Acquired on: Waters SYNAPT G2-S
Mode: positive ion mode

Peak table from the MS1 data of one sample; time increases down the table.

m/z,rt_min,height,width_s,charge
327.250,12.84,1.8e2,36,-
399.253,12.84,1.5e2,24,-
333.095,12.92,1.1e3,215,-
483.179,12.92,5.8e2,16,-
168.114,12.92,5.0e2,35,-
467.205,12.92,4.8e2,16,-
135.092,12.92,4.7e2,80,-
426.824,12.92,4.0e2,131,-
297.241,12.92,3.9e2,59,-
362.149,12.92,3.1e2,21,-
181.073,12.92,3.1e2,56,-
283.227,12.92,3.1e2,31,-
401.140,12.92,2.3e2,28,-
231.136,12.92,2.2e2,28,-
279.094,12.98,1.6e3,112,1
147.093,12.98,6.0e2,28,-
161.108,12.98,4.6e2,135,-
509.197,12.98,4.2e2,28,-
285.203,12.98,4.1e2,84,-
274.098,12.98,4.1e2,67,-
587.245,12.98,2.8e2,28,-
178.109,12.98,1.6e2,36,-
653.288,13.05,2.7e2,31,-
179.154,13.05,2.0e2,23,-
139.124,13.11,7.1e2,162,-
414.271,13.11,3.0e2,23,-
259.116,13.11,3.0e2,59,-
250.180,13.11,2.4e2,52,-
182.190,13.11,2.3e2,33,-
152.022,13.11,2.0e2,33,-
174.128,13.19,1.3e3,112,-
109.077,13.19,8.9e2,248,-
315.178,13.19,7.5e2,260,-
193.133,13.19,6.4e2,33,-
199.179,13.19,5.7e2,36,-
191.130,13.19,4.6e2,136,-
550.629,13.19,3.4e2,40,-
291.863,13.19,2.9e2,23,-
146.981,13.25,2.1e3,24,-
375.214,13.25,2.1e3,220,-
361.147,13.25,1.7e3,248,-
122.097,13.25,1.3e3,223,-
107.061,13.25,9.8e2,20,-
164.128,13.25,9.5e2,17,-
290.074,13.25,9.4e2,24,-
110.072,13.25,9.0e2,88,-
139.915,13.25,8.6e2,20,-
782.733,13.25,7.5e2,20,-
479.850,13.25,7.5e2,15,-
631.113,13.25,7.3e2,12,-
271.151,13.25,7.3e2,59,-
136.113,13.25,7.2e2,212,-
259.915,13.25,6.6e2,33,-
123.941,13.25,6.6e2,15,-
178.122,13.25,6.4e2,20,-
449.199,13.25,6.3e2,15,-
463.873,13.25,6.3e2,20,-
292.073,13.25,6.1e2,17,-
114.894,13.25,5.5e2,61,-
333.152,13.25,4.8e2,15,-
249.049,13.25,4.6e2,24,-
373.220,13.25,3.6e2,15,-
151.099,13.25,3.6e2,25,-
430.245,13.25,3.1e2,43,-
593.218,13.25,3.1e2,90,-
154.098,13.25,2.9e2,126,-
505.168,13.25,2.7e2,115,-
546.822,13.31,2.5e3,17,-
148.088,13.31,2.4e3,24,-
264.844,13.31,1.4e3,12,-
100.113,13.31,1.3e3,20,-
494.809,13.31,1.2e3,17,-
480.834,13.31,1.1e3,17,-
562.796,13.31,9.6e2,17,-
387.136,13.31,9.0e2,12,-
108.081,13.31,8.1e2,12,-
824.712,13.31,8.0e2,12,-
700.771,13.31,7.6e2,17,-
266.842,13.31,7.6e2,20,-
412.846,13.31,7.6e2,20,-
616.806,13.31,6.7e2,12,-
705.129,13.31,6.7e2,17,-
646.761,13.31,5.4e2,12,-
290.848,13.31,4.0e2,59,-
259.903,13.31,3.9e2,20,-
637.249,13.31,3.8e2,20,-
190.109,13.31,2.7e2,100,-
213.112,13.39,2.9e3,24,-
189.114,13.39,2.6e3,20,-
166.098,13.39,1.8e3,20,-
134.071,13.39,7.8e2,33,-
206.885,13.39,7.3e2,25,-
137.071,13.39,5.5e2,36,-
216.923,13.39,5.4e2,36,-
133.064,13.45,1.4e3,21,-
213.889,13.52,2.3e3,13,-
197.917,13.52,1.5e3,13,-
113.941,13.52,8.7e2,28,-
127.957,13.52,8.4e2,13,-
115.980,13.52,6.6e2,28,-
202.895,13.52,5.5e2,20,-
177.958,13.52,3.4e2,47,-
126.990,13.52,3.0e2,16,-
111.969,13.58,1.6e3,36,-
185.893,13.58,5.2e2,31,-
132.955,13.58,5.0e2,32,-
151.949,13.58,2.9e2,31,-
201.957,13.66,7.4e2,67,-
160.964,13.66,7.1e2,28,-
155.962,13.66,4.2e2,28,-
112.980,13.66,3.5e2,28,-
201.867,13.66,2.5e2,43,-
201.888,13.72,1.7e3,36,-
279.864,13.72,1.2e3,43,-
258.886,13.72,9.0e2,44,-
219.898,13.72,8.4e2,32,-
149.956,13.72,8.3e2,36,-
100.932,13.72,6.5e2,41,-
280.869,13.72,4.3e2,28,-
293.856,13.72,4.1e2,28,-
321.886,13.72,3.3e2,23,-
234.942,13.72,3.0e2,31,-
247.893,13.77,1.7e3,36,-
275.889,13.77,1.6e3,39,-
124.957,13.77,1.4e3,34,-
303.884,13.77,1.3e3,31,-
217.860,13.77,9.7e2,31,-
357.842,13.77,8.4e2,43,-
276.887,13.77,7.9e2,12,-
246.862,13.77,7.1e2,39,-
348.886,13.77,5.4e2,28,-
193.931,13.77,5.0e2,51,-
196.410,13.77,4.7e2,28,-
115.939,13.77,4.5e2,15,-
408.786,13.77,4.2e2,23,-
173.870,13.77,4.1e2,23,-
185.927,13.77,4.0e2,31,-
187.406,13.77,3.9e2,28,-
156.967,13.77,3.4e2,39,-
259.870,13.77,3.2e2,31,-
409.761,13.77,3.1e2,39,-
155.958,13.77,3.0e2,32,-
408.856,13.77,2.8e2,39,-
390.818,13.77,2.7e2,36,-
157.898,13.77,2.7e2,28,-
233.877,13.77,2.6e2,44,-
178.911,13.77,2.0e2,55,-
230.868,13.77,1.9e2,24,-
262.857,13.85,2.9e3,34,-
114.972,13.85,2.7e3,44,-
191.941,13.85,2.6e3,52,-
131.951,13.85,2.1e3,32,-
196.912,13.85,1.6e3,60,-
145.930,13.85,1.3e3,44,-
135.993,13.85,1.3e3,32,-
392.815,13.85,1.0e3,44,-
172.863,13.85,9.8e2,31,-
218.867,13.85,9.5e2,31,-
197.909,13.85,9.1e2,51,-
192.922,13.85,7.7e2,47,-
149.907,13.85,6.5e2,55,-
150.915,13.85,6.3e2,52,-
270.908,13.85,5.0e2,39,-
136.463,13.85,5.0e2,23,-
260.862,13.85,4.5e2,34,-
127.458,13.85,3.7e2,15,-
216.933,13.85,3.5e2,28,-
182.934,13.85,3.1e2,36,-
176.932,13.85,2.9e2,36,-
165.922,13.85,2.9e2,36,-
210.408,13.85,2.9e2,28,-
173.931,13.85,2.7e2,47,-
240.391,13.85,2.1e2,28,-
220.924,13.85,1.8e2,59,-
215.901,13.85,1.6e2,23,-
167.918,13.91,3.0e3,63,-
172.978,13.91,2.3e3,36,1
307.861,13.91,1.7e3,47,-
101.941,13.91,1.3e3,44,-
193.917,13.91,1.1e3,60,-
234.863,13.91,1.1e3,34,-
411.755,13.91,1.1e3,34,1
177.902,13.91,7.8e2,39,-
322.890,13.91,7.0e2,43,-
186.956,13.91,6.3e2,24,-
149.928,13.91,5.7e2,24,-
188.937,13.91,5.6e2,39,-
246.894,13.91,5.5e2,47,-
453.786,13.91,5.5e2,23,-
238.936,13.91,5.1e2,55,-
114.961,13.91,4.9e2,28,-
124.976,13.91,3.4e2,34,-
251.897,13.91,3.1e2,34,-
173.985,13.91,2.8e2,52,-
289.914,13.91,2.8e2,28,-
201.404,13.91,2.3e2,23,-
258.898,13.91,2.1e2,28,-
232.868,13.91,2.0e2,16,-
129.955,13.91,1.8e2,34,-
294.858,13.91,1.8e2,21,-
276.884,13.99,1.0e3,28,-
301.074,13.99,5.5e2,31,-
288.915,13.99,4.2e2,40,-
174.878,13.99,3.8e2,34,-
177.968,13.99,3.8e2,55,-
228.887,13.99,2.8e2,28,-
425.786,13.99,2.7e2,52,-
261.918,13.99,2.3e2,55,-
367.892,13.99,1.9e2,44,-
116.928,13.99,1.9e2,31,-
334.822,13.99,1.8e2,55,-
326.865,13.99,1.6e2,47,-
229.882,13.99,1.6e2,23,-
297.871,13.99,1.4e2,36,-
133.912,14.04,6.6e2,47,-
219.930,14.04,5.1e2,34,-
131.962,14.04,4.6e2,39,-
287.920,14.04,4.2e2,20,-
394.852,14.04,2.9e2,20,-
206.946,14.04,2.8e2,20,-
157.962,14.04,2.6e2,55,-
386.839,14.04,2.3e2,24,-
373.811,14.04,2.2e2,16,-
259.858,14.04,1.8e2,40,-
263.900,14.12,3.8e2,39,-
325.864,14.12,3.6e2,15,-
445.804,14.12,2.1e2,34,-
118.937,14.12,1.7e2,16,-
211.927,14.18,2.9e2,62,-
248.900,14.18,2.9e2,43,-
238.933,14.18,2.8e2,31,-
274.889,14.18,2.7e2,31,-
310.937,14.18,2.3e2,31,-
327.907,14.18,2.3e2,28,-
181.916,14.18,1.7e2,23,-
464.741,14.18,1.3e2,32,-
226.894,14.24,2.1e2,39,-
161.097,14.24,2.0e2,32,-
231.892,14.24,1.8e2,20,-
105.034,14.24,1.4e2,36,-
219.935,14.31,3.3e2,28,-
174.938,14.31,2.6e2,60,-
129.015,14.31,2.2e2,28,-
115.940,14.31,2.0e2,55,-
195.088,14.31,1.6e2,36,-
247.880,14.31,1.0e2,36,-
115.968,14.37,8.2e2,23,-
270.891,14.37,3.9e2,80,-
309.181,14.37,2.6e2,39,-
385.841,14.58,5.9e2,28,-
246.897,14.58,3.2e2,39,-
261.901,14.58,1.5e2,28,-
288.103,14.58,1.3e2,31,-
302.079,14.64,1.8e2,32,-
